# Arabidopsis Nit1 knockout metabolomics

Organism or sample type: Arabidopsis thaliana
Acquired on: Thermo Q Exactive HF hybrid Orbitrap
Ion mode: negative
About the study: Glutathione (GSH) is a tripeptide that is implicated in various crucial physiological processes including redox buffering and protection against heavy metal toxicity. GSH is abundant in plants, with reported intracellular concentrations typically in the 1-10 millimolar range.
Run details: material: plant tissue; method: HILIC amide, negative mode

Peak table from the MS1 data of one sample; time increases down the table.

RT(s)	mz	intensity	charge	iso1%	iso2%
1	102.9476	3.2e6	-	-	-
1	336.8591	3.1e6	-	-	-
1	197.8893	1.1e6	-	-	-
1	188.9326	7.5e5	-	-	-
1	224.9086	7.4e5	-	-	-
1	144.9424	6.8e5	-	-	-
1	326.8302	6.8e5	-	-	-
1	199.8864	3.5e5	-	-	-
1	153.8991	3.5e5	-	-	-
1	386.8416	3.1e5	-	-	-
1	307.8563	2.6e5	-	-	-
1	100.9523	2.4e5	-	-	-
2	214.8797	2.5e6	-	-	-
2	216.8767	7.6e5	-	-	-
2	241.8990	6.3e5	-	-	-
2	189.9311	3.9e5	-	-	-
2	168.8863	3.3e5	-	-	-
2	145.9408	2.7e5	-	-	-
2	147.9381	2.6e5	-	-	-
2	143.8642	2.4e5	-	-	-
2	340.8360	2.2e5	-	-	-
5	61.9871	3.1e6	-	-	-
6	115.9196	5.3e5	-	-	-
8	119.9459	2.3e5	-	-	-
8	115.9196	6.7e5	-	-	-
9	61.9871	3.4e6	-	-	-
9	132.8668	4.8e5	-	-	-
10	115.9196	7.7e5	-	-	-
11	102.9476	5.2e5	-	-	-
11	101.9326	2.9e5	-	-	-
13	115.9196	8.7e5	-	-	-
15	115.9196	9.8e5	-	-	-
16	255.8224	1.4e6	-	-	-
16	257.8194	1.4e6	-	-	-
16	259.8164	4.6e5	-	-	-
17	144.9225	1.1e6	-	-	-
17	102.9476	2.9e5	-	-	-
19	119.9459	4.0e5	-	-	-
21	144.9225	1.4e6	-	-	-
21	162.8383	8.1e5	-	-	-
